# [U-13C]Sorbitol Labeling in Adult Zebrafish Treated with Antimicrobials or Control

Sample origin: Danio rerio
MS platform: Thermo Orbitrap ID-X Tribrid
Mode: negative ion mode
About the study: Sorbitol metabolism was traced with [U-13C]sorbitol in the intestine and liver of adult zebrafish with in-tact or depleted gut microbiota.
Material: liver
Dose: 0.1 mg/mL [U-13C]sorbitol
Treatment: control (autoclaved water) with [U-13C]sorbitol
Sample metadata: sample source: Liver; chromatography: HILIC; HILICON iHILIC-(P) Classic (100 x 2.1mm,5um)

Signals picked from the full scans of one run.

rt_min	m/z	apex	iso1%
18.99	128.011	2.6e3	-
19.00	125.900	4.0e4	-
19.02	174.952	1.3e4	-
19.02	173.423	3.1e3	-
19.03	94.981	3.6e4	-
19.03	78.959	1.8e4	-
19.04	106.041	3.0e3	-
19.06	112.052	5.8e3	-
19.06	130.060	3.0e3	-
19.07	256.948	2.6e3	-
19.08	120.038	1.8e4	-
19.09	99.007	5.2e3	-
19.09	234.925	2.9e3	-
19.12	125.900	3.3e4	-
19.13	78.959	2.4e4	-
19.13	174.992	3.1e3	-
19.13	119.032	2.9e3	-
19.13	141.013	2.6e3	-
19.14	121.031	9.0e3	8
19.14	98.025	3.2e3	-
19.19	125.900	4.2e4	-
19.19	111.020	4.3e3	-
19.19	101.061	2.9e3	-
19.20	114.936	5.3e4	1
19.20	94.981	4.3e4	-
19.20	174.952	1.4e4	-
19.20	88.004	2.7e3	-
19.21	99.020	3.2e3	-
19.22	125.900	2.9e4	-
19.25	99.007	4.5e3	-
19.27	125.900	4.1e4	-
19.27	174.952	1.4e4	-
19.27	141.013	2.6e3	-
19.29	78.959	2.2e4	-
19.30	174.960	3.1e4	-
19.31	130.060	3.0e3	-
19.32	120.038	2.0e4	7
19.32	115.040	4.1e3	-
19.32	147.030	3.1e3	-
19.34	141.020	8.0e3	-
19.37	174.952	1.1e4	-
19.37	173.424	2.6e3	-
19.38	125.900	3.4e4	-
19.39	78.959	2.4e4	-
19.39	201.027	3.1e3	-
19.40	120.038	1.8e4	-
19.40	121.031	8.6e3	-
19.40	111.020	3.5e3	-
19.41	174.952	1.2e4	-
19.41	174.965	2.9e3	-
19.44	78.959	2.6e4	-
19.46	151.043	2.8e3	-
19.48	99.007	4.8e3	-
